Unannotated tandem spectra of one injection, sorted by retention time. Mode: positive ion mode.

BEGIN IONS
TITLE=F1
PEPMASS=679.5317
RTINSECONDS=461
111.082 25
115.111 100
137.094 24
163.113 28
169.125 30
177.131 20
187.159 21
277.212 23
336.919 19
365.202 21
376.152 19
560.244 26
645.256 34
677.476 32
END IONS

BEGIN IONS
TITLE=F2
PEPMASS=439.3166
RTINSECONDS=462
107.965 18
133.099 19
167.075 14
209.078 16
223.096 15
231.097 15
275.086 15
283.213 21
323.156 17
340.256 17
358.237 18
370.293 15
383.331 16
439.321 100
END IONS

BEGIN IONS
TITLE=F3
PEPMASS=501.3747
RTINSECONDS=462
158.969 11
216.926 6
251.228 5
282.694 6
289.998 5
299.194 8
301.131 6
319.283 5
333.230 6
420.298 7
434.318 10
498.325 5
499.363 5
501.375 100
END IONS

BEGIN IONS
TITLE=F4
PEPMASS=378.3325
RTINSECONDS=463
97.050 22
121.105 16
142.082 27
157.106 16
177.091 15
233.220 16
243.121 18
293.178 55
294.175 32
295.197 16
311.193 100
312.195 51
322.245 16
329.198 16
END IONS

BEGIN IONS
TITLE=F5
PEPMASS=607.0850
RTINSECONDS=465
109.105 50
164.926 45
200.952 64
262.928 44
279.135 44
349.207 100
355.213 44
403.152 44
531.233 63
549.248 58
587.417 44
605.094 58
605.453 44
607.083 51
END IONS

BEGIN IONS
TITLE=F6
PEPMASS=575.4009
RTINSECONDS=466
139.104 7
184.895 7
243.171 9
299.196 100
300.199 17
323.194 25
324.192 11
384.375 8
462.289 7
493.298 7
531.277 8
553.402 10
554.421 9
573.172 9
END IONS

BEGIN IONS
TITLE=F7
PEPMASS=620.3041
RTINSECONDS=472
269.228 6
285.081 3
305.042 3
307.194 3
315.138 3
349.210 10
349.309 3
381.322 3
477.339 3
485.180 4
503.303 5
536.244 4
544.691 4
620.307 100
END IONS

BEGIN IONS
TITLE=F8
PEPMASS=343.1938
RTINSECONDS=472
95.089 16
119.085 23
121.068 11
128.989 17
129.072 11
165.018 33
181.104 11
183.033 18
202.104 11
215.105 12
223.082 14
232.080 14
249.181 13
343.194 100
END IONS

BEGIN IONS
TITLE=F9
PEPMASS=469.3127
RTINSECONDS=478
233.146 11
247.153 11
255.154 9
263.131 11
295.162 10
322.723 10
325.209 10
369.183 9
372.955 10
384.305 9
425.220 11
437.213 9
459.167 8
469.314 100
END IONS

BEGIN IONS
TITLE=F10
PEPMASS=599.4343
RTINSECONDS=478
108.090 12
135.115 11
164.117 11
296.223 11
319.192 58
322.227 11
325.210 20
337.204 100
338.210 20
355.215 11
503.314 18
521.321 37
521.365 15
527.206 12
END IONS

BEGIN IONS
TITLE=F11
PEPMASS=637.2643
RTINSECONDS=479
371.296 8
559.233 94
560.237 32
561.237 12
562.237 9
587.233 30
588.238 10
605.240 8
619.257 100
620.255 35
634.323 24
635.257 19
635.318 16
637.265 35
END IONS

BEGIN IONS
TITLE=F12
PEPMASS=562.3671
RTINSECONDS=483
133.080 9
177.120 10
188.107 7
232.127 8
273.178 8
285.236 8
300.234 10
354.165 8
369.114 7
370.109 10
493.282 8
520.275 7
539.178 8
562.370 100
END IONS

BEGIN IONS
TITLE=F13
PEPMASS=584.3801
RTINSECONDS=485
177.112 36
189.133 33
226.954 34
281.193 38
314.228 35
334.182 51
341.292 37
361.673 38
378.925 51
451.130 39
483.368 42
547.408 35
548.833 44
584.385 100
END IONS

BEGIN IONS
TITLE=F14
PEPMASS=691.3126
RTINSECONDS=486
158.960 8
245.043 8
311.212 7
313.208 10
323.163 7
375.157 11
410.196 7
429.252 7
612.471 8
623.263 13
624.249 7
633.166 7
689.512 7
691.311 100
END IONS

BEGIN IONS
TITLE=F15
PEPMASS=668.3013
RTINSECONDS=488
213.123 18
226.957 24
262.924 17
289.239 16
333.192 17
336.919 18
339.288 39
349.279 27
351.277 50
356.923 16
434.901 16
470.303 22
654.367 17
668.300 100
END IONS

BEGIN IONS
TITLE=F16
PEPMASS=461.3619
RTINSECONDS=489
95.086 21
131.084 20
135.113 19
148.118 22
159.114 26
175.109 19
177.126 21
243.176 20
261.182 32
275.199 42
289.214 58
383.328 20
401.340 100
402.339 52
END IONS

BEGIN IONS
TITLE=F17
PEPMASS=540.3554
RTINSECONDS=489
149.093 19
151.085 19
153.038 17
166.090 18
200.948 16
339.294 32
349.159 15
442.481 15
458.304 15
483.265 22
483.340 34
483.444 17
484.347 33
540.358 100
END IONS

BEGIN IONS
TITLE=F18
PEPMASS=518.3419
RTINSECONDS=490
104.108 6
166.086 7
174.055 6
226.952 9
255.113 5
282.202 6
371.162 5
421.326 5
479.049 5
481.356 6
496.818 6
515.235 5
515.355 6
518.343 100
END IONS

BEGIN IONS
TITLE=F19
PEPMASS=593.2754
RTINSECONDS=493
158.971 4
321.180 4
452.308 4
453.333 4
459.220 5
460.275 5
496.333 6
524.226 4
533.253 9
534.261 5
578.065 4
580.235 5
591.261 7
593.274 100
END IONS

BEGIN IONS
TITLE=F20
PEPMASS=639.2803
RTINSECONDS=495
121.109 13
197.113 14
339.162 13
393.101 12
495.287 12
550.256 14
551.254 22
552.269 36
553.271 14
621.264 22
622.273 18
636.439 18
637.426 32
639.279 100
END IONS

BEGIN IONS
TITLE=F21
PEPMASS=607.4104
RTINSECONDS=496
158.962 7
171.111 9
181.158 7
200.953 13
226.953 8
277.113 8
290.167 8
339.232 8
515.328 7
549.239 10
550.266 20
551.259 12
591.265 9
607.412 100
END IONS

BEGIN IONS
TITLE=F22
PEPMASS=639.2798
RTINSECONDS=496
290.364 11
295.162 14
301.207 16
366.129 11
366.876 10
437.177 11
552.281 10
553.277 18
619.259 10
621.272 23
622.280 17
637.303 20
637.423 37
639.283 100
END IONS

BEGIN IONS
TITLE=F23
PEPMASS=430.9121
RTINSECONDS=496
90.977 35
133.087 30
158.962 92
173.130 37
174.105 34
226.949 100
295.206 36
344.143 42
344.882 29
370.204 39
391.091 31
401.283 32
428.338 44
429.340 32
END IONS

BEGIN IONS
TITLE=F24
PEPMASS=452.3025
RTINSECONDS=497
140.068 5
145.097 5
218.047 7
301.210 5
301.304 5
302.206 5
306.156 7
347.218 5
365.209 5
411.172 5
433.252 7
435.376 7
450.294 11
452.303 100
END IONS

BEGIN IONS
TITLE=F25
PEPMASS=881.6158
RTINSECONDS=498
219.065 14
320.183 14
393.264 15
420.245 11
437.188 20
445.294 13
462.405 11
563.736 14
640.322 11
646.258 12
792.573 12
814.557 11
862.617 11
881.623 100
END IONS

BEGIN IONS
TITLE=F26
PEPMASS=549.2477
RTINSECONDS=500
121.048 4
335.233 5
363.264 5
411.223 6
412.246 5
476.220 47
477.219 15
477.308 5
503.250 20
504.254 12
521.256 32
522.263 18
534.221 5
549.252 100
END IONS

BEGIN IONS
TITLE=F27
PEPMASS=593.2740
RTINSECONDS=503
109.103 6
154.124 7
278.188 6
319.998 7
339.236 6
400.197 6
455.197 7
458.191 7
499.719 7
512.127 7
533.249 30
534.262 14
535.268 8
593.279 100
END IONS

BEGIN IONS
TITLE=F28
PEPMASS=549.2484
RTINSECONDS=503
264.001 10
288.921 10
378.239 11
421.249 10
462.260 12
477.261 19
503.229 16
504.261 11
505.259 34
521.245 13
522.261 10
547.341 11
547.376 14
549.253 100
END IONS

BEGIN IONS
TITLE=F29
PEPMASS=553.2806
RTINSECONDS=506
235.132 11
257.190 12
275.165 11
305.237 10
353.304 11
375.207 12
413.123 11
423.248 12
441.330 10
482.353 10
536.266 12
550.372 10
551.435 12
553.284 100
END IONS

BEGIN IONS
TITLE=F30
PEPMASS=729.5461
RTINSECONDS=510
159.112 10
226.951 10
233.043 9
318.163 10
383.223 9
383.903 11
423.355 9
467.343 9
490.892 10
522.825 9
676.882 10
685.400 9
727.469 10
729.549 100
END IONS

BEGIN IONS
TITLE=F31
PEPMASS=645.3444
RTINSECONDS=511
304.911 11
316.128 9
437.250 10
473.322 100
474.323 41
503.283 10
503.370 76
504.383 18
533.177 10
625.215 13
626.225 12
642.433 11
643.227 26
645.341 88
END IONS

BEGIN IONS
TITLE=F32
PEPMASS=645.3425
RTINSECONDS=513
144.008 10
158.962 9
226.952 17
325.206 8
456.939 9
458.131 9
473.321 100
474.327 18
475.350 10
503.373 60
504.374 17
504.450 11
643.584 9
645.342 74
END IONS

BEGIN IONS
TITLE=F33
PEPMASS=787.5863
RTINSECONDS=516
200.955 13
226.951 23
243.947 14
315.114 14
379.929 14
426.251 14
446.879 16
515.908 14
519.218 14
615.128 13
625.244 16
654.409 14
754.194 13
787.586 100
END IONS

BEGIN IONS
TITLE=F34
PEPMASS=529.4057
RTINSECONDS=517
123.119 20
142.945 17
187.148 18
200.955 15
273.998 19
315.132 13
328.044 15
341.303 14
349.931 13
394.211 13
489.028 17
514.224 18
527.203 16
529.412 100
END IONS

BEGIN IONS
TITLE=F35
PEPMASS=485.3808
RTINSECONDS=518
112.989 4
123.122 5
187.126 4
286.094 5
321.134 5
332.801 5
339.324 6
357.119 4
390.337 4
391.080 4
419.258 5
423.310 4
465.225 4
485.381 100
END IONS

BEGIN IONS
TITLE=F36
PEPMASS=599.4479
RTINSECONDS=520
121.098 11
157.106 13
159.112 14
221.149 12
226.948 17
240.182 11
242.969 11
346.229 12
366.869 12
398.315 11
461.271 13
521.319 16
597.292 13
599.449 100
END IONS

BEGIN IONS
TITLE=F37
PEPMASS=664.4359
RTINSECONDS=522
200.953 21
226.946 13
242.928 18
306.243 19
374.910 12
385.195 15
394.891 14
430.925 15
553.032 15
602.224 15
661.246 35
662.244 23
662.349 100
664.431 48
END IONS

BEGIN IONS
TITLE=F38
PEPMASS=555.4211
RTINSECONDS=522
121.096 5
171.091 5
200.953 6
202.891 5
216.924 6
262.932 5
282.874 4
327.225 4
337.233 4
353.258 5
474.346 4
490.238 4
496.276 4
555.426 100
END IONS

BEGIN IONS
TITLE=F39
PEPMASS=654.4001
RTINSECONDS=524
226.958 18
301.155 18
329.183 22
353.233 19
447.915 21
474.283 17
516.247 19
615.557 20
619.731 20
620.416 100
620.914 69
621.914 20
622.400 19
650.910 20
END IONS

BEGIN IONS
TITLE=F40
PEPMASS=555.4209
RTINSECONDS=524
121.100 20
158.965 17
160.986 20
186.131 19
200.952 32
244.921 15
291.209 15
292.246 21
322.784 14
342.185 17
354.243 25
474.361 15
507.234 15
555.422 100
END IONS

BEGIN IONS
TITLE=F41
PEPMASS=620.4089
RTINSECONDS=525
158.963 18
177.093 16
285.253 14
290.161 14
298.172 16
340.054 12
347.248 15
507.284 14
552.317 12
605.279 99
606.284 18
617.589 13
618.388 13
620.415 100
END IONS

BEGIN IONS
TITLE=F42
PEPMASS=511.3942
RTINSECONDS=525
167.149 5
178.091 4
181.091 4
200.955 5
261.929 5
285.851 7
330.908 7
446.143 5
449.297 4
451.282 4
508.823 5
509.249 4
509.402 5
511.396 100
END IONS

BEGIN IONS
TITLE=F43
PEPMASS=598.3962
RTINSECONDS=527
124.082 5
144.108 5
188.100 5
226.958 5
233.147 6
303.180 5
358.260 5
362.931 5
364.236 5
421.237 6
521.322 6
522.698 5
569.393 5
598.400 100
END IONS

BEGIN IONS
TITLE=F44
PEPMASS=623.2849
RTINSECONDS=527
200.952 20
216.925 23
226.946 16
442.289 14
503.314 17
505.323 16
545.261 41
546.260 45
563.222 13
574.249 16
605.279 100
606.283 20
620.913 16
623.286 62
END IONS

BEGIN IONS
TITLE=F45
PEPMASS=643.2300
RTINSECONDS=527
491.338 19
549.202 27
576.388 32
576.887 34
577.375 21
577.891 18
584.363 19
593.200 32
625.220 100
626.227 19
627.225 19
628.251 24
641.419 27
643.229 75
END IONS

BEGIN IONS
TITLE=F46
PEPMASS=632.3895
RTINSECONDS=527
209.096 18
211.089 18
226.952 100
294.932 22
357.360 15
362.920 34
430.910 24
459.330 18
498.885 16
585.331 15
598.407 50
598.902 27
599.394 33
599.904 15
END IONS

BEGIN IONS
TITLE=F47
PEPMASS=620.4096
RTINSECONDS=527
226.947 32
228.948 45
265.961 38
299.187 31
299.211 33
323.253 32
336.928 41
344.916 40
355.212 30
584.902 36
605.280 100
606.271 36
606.316 32
620.403 33
END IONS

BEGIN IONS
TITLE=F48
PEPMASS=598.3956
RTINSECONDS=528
129.994 8
188.102 8
197.974 7
226.949 10
257.117 8
323.235 8
336.926 8
342.256 7
474.323 7
528.241 8
533.399 7
590.315 8
595.460 8
598.401 100
END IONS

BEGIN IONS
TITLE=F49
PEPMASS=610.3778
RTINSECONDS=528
197.075 8
200.952 18
226.952 16
317.213 12
336.930 23
353.166 9
404.921 12
477.214 11
575.277 9
576.387 100
576.889 42
577.387 10
577.899 24
591.260 8
END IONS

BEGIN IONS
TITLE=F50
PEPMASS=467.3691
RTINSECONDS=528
90.980 14
96.088 12
150.136 11
161.130 8
221.215 11
226.950 9
262.919 8
353.230 9
372.045 10
399.210 12
400.273 11
423.343 8
424.317 10
467.368 100
END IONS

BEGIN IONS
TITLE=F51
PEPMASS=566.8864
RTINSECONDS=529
76.066 13
144.077 17
158.966 43
226.949 100
227.955 13
277.180 13
279.115 10
304.921 12
399.282 15
416.260 12
471.337 13
523.317 12
532.843 13
563.255 14
END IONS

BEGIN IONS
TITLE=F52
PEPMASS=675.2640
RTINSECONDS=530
200.952 42
226.949 23
227.955 18
268.932 15
268.968 14
327.158 17
336.923 15
346.366 16
367.113 17
371.208 15
407.142 30
473.253 14
518.230 16
675.267 100
END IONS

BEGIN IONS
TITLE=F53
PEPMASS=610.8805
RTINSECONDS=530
123.018 30
200.952 84
226.949 78
268.940 28
336.925 100
337.943 72
342.238 29
404.914 34
409.229 41
458.873 31
477.209 43
513.331 30
576.386 71
576.889 85
END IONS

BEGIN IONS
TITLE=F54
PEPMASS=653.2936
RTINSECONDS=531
200.951 13
226.953 11
317.209 10
381.207 12
554.382 9
560.250 12
566.294 31
567.285 12
575.264 15
621.404 10
635.288 75
636.288 27
637.272 16
653.300 100
END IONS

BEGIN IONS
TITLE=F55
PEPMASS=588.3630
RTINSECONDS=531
181.118 8
235.129 7
263.119 8
441.281 8
445.026 8
473.890 8
522.335 8
548.349 8
554.293 9
554.371 100
554.873 64
555.377 29
555.886 9
556.372 8
END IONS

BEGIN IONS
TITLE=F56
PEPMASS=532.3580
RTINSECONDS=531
109.052 4
122.928 4
145.083 3
155.099 4
177.110 4
188.100 4
210.119 4
226.949 3
253.102 3
261.936 3
318.913 3
330.855 3
397.237 4
532.360 100
END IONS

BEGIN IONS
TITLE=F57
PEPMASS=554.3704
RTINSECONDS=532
226.953 6
232.133 3
261.135 4
261.180 3
262.926 3
352.894 3
484.288 3
521.294 3
524.361 4
551.391 3
551.594 3
551.634 3
552.337 5
554.375 100
END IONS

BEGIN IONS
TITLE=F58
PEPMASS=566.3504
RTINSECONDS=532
158.965 8
207.138 8
221.085 8
226.952 82
294.941 15
300.214 8
505.414 8
532.202 8
532.360 100
532.516 8
532.863 81
533.366 50
563.370 9
564.102 10
END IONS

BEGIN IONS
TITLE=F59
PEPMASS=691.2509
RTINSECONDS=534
163.150 16
200.954 26
216.917 19
216.967 16
226.953 25
336.927 22
404.917 14
604.241 14
604.274 18
623.255 14
629.160 13
663.272 14
689.565 16
691.258 100
END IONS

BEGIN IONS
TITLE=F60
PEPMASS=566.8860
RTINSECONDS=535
107.969 16
158.963 86
226.881 15
226.951 100
227.955 14
228.953 16
294.940 23
331.281 15
345.189 15
505.248 19
532.241 15
532.364 32
532.860 23
564.241 16
END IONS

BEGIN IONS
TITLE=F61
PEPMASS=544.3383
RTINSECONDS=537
200.948 18
270.990 16
343.170 16
411.224 13
477.231 18
489.337 14
507.163 12
510.344 100
510.485 15
510.852 83
511.360 37
511.411 17
542.416 18
542.448 18
END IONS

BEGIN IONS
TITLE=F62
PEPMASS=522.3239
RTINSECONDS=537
133.090 6
142.939 12
156.132 6
160.945 6
249.905 6
455.176 6
486.290 5
488.241 6
488.335 100
488.837 54
489.335 24
489.553 6
489.832 14
522.322 7
END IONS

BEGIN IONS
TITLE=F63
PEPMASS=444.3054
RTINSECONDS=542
158.965 8
159.967 4
175.958 5
177.112 5
214.072 5
226.948 4
243.922 5
295.155 4
396.828 4
441.338 5
442.246 4
442.300 7
442.334 3
444.306 100
END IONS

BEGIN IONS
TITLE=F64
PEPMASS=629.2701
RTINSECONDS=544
111.081 14
158.964 15
200.949 18
226.951 22
287.175 14
288.935 13
310.927 12
355.255 23
356.288 13
444.299 12
492.219 15
547.323 19
548.343 13
629.272 100
END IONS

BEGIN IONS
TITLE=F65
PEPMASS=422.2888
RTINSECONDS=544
123.117 20
148.938 22
219.059 18
219.097 22
222.187 19
226.952 33
287.185 17
355.154 26
355.261 100
356.252 20
385.335 18
401.140 24
403.352 16
422.293 70
END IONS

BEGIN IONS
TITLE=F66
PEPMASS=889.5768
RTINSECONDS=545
158.963 9
200.951 11
201.952 10
226.947 16
294.933 8
336.926 10
547.151 12
547.421 10
566.882 10
685.436 9
756.540 9
821.595 100
822.591 35
823.595 24
END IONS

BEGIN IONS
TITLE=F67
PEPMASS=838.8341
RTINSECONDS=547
158.959 11
226.952 40
247.059 11
294.938 12
362.929 59
364.194 12
421.899 11
430.915 100
481.270 11
497.098 12
566.111 13
566.891 12
637.287 14
818.715 12
END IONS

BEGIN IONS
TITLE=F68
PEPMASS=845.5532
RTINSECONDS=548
115.078 17
200.954 25
218.918 15
226.949 34
259.932 16
336.923 16
362.928 16
401.946 22
435.026 16
544.871 18
572.254 16
640.311 18
777.567 100
778.577 54
END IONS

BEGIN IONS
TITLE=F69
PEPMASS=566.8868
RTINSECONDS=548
90.979 12
95.088 13
133.098 15
158.963 17
173.136 18
175.144 19
187.145 19
226.950 100
227.947 16
249.162 15
295.206 12
532.869 12
536.267 22
564.298 12
END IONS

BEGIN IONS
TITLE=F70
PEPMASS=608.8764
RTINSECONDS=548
158.964 23
170.103 8
200.951 100
226.950 19
270.975 9
306.901 8
309.060 8
310.941 9
336.919 9
487.366 10
510.214 8
514.377 9
533.320 9
579.307 10
END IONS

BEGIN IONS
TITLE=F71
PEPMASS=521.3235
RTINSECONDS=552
123.082 9
142.939 64
158.957 8
200.954 8
226.950 8
248.172 7
319.138 8
451.262 10
452.383 8
453.259 7
453.348 7
473.414 7
500.473 8
521.326 100
END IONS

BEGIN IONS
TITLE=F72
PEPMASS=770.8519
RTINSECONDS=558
150.126 18
226.952 59
227.961 17
294.936 25
362.929 48
430.918 100
432.904 18
474.903 17
498.896 70
566.892 20
570.827 19
638.254 19
701.247 23
702.407 19
END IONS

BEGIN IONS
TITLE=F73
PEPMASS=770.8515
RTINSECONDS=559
158.966 18
209.081 18
226.949 67
362.924 92
430.915 100
430.956 29
498.901 54
499.932 19
566.898 22
567.081 18
575.019 18
623.299 19
705.263 24
759.883 20
END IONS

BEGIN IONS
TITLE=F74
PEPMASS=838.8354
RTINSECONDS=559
226.950 70
227.964 19
362.919 27
430.922 70
432.387 16
432.929 17
498.907 22
499.901 34
566.887 100
634.877 31
635.856 16
702.866 25
707.294 16
770.458 17
END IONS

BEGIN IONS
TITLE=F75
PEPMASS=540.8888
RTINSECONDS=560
158.965 12
188.165 13
191.006 14
200.950 100
201.950 15
218.953 16
228.905 12
242.944 11
336.929 15
496.348 17
507.275 15
523.371 14
538.545 12
538.836 11
END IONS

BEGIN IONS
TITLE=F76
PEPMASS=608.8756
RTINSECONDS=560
104.992 14
129.987 9
200.951 100
202.963 9
226.953 13
265.962 11
268.938 14
270.976 10
271.130 12
336.927 10
342.200 9
451.324 10
478.736 11
584.839 12
END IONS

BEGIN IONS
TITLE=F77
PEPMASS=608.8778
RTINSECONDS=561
142.937 8
158.958 9
200.951 100
226.952 18
227.952 7
238.910 9
270.982 7
329.234 8
336.928 21
358.191 7
378.910 7
446.913 7
545.378 8
575.395 7
END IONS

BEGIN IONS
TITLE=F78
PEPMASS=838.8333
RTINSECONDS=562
158.962 20
200.960 18
226.953 63
294.939 36
336.925 20
343.162 20
362.925 43
413.273 19
430.914 100
432.900 18
472.404 21
499.911 33
566.889 33
637.256 21
END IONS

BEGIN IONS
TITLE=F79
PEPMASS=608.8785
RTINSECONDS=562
158.964 13
200.953 43
226.950 25
309.291 13
336.925 100
337.950 12
341.222 15
404.912 27
405.924 13
433.351 14
471.137 13
514.896 12
541.898 12
606.398 12
END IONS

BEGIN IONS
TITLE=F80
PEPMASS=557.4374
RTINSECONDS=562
126.965 23
158.968 37
167.067 16
197.083 21
200.945 23
226.948 35
241.089 18
299.152 21
304.216 15
352.897 18
360.330 15
555.367 21
555.419 23
557.436 100
END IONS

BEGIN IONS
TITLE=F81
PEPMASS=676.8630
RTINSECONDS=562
200.951 18
202.965 18
226.958 25
255.113 17
329.180 16
336.924 100
401.938 15
404.917 38
430.890 17
472.902 27
473.906 17
474.821 15
637.259 21
651.876 17
END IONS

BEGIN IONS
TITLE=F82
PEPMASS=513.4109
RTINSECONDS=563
90.980 6
103.956 7
107.967 6
158.961 9
174.944 7
175.951 6
177.098 6
190.915 7
200.956 7
226.949 8
239.975 8
240.904 6
358.296 8
513.409 100
END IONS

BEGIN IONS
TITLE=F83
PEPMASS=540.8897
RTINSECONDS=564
129.986 29
158.965 12
197.975 13
200.950 100
207.109 16
226.950 52
265.958 12
268.934 16
336.923 12
366.266 12
375.326 12
422.847 18
462.314 11
539.320 12
END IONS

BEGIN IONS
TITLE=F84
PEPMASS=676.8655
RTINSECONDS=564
158.961 13
159.962 13
167.105 16
200.951 100
226.951 52
263.199 17
265.960 18
336.925 65
362.930 13
371.221 14
379.237 14
422.826 16
447.900 15
674.531 13
END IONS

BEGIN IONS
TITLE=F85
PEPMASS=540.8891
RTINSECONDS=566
129.988 11
134.999 13
158.967 11
200.949 100
201.955 12
213.004 15
231.060 14
256.268 14
406.307 11
441.279 10
446.916 13
457.287 12
538.531 12
539.385 16
END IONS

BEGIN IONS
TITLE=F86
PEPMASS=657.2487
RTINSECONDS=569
141.962 19
226.952 46
228.953 19
406.966 17
579.216 44
580.222 20
581.126 22
581.227 17
607.209 46
639.243 69
640.247 100
641.233 66
642.254 22
657.250 54
END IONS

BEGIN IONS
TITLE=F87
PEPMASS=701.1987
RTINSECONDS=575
226.950 100
254.106 7
273.208 6
294.949 8
352.896 6
362.925 21
430.915 7
445.306 7
498.898 8
622.316 7
683.191 15
685.186 12
686.185 11
701.203 8
END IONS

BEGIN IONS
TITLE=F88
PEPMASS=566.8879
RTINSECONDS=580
90.979 5
111.121 5
129.990 5
158.964 46
208.937 5
226.950 100
227.958 5
294.943 13
302.940 4
362.929 5
532.347 5
564.431 5
564.549 5
565.377 4
END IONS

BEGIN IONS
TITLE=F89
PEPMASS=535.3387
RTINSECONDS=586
142.938 71
158.965 13
160.953 6
197.978 7
226.951 19
229.116 7
265.962 16
329.946 6
366.903 6
397.030 9
427.320 6
502.325 6
532.359 7
535.340 100
END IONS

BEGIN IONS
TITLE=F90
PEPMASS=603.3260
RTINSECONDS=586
129.986 30
142.935 16
158.965 37
169.082 16
175.954 16
226.950 67
265.955 36
362.925 20
469.359 14
498.883 14
535.345 100
536.339 47
537.331 24
538.351 15
END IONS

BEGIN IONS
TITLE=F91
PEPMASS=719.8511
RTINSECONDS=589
226.951 100
239.973 13
243.939 19
265.966 20
310.921 15
349.238 13
362.927 28
379.914 27
430.900 13
515.895 15
540.718 14
608.877 15
662.867 14
717.357 13
END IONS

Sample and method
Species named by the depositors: Scleractinia
Mass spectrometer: maXis
Preparation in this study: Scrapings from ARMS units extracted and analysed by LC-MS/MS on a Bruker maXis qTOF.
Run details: material: ARMS unit scrapings; setting: coral reef with pH gradient, Papua New Guinea; method: maXis qTOF LC-MS
Dataset: Papua New Guinea pH gradient ARMS
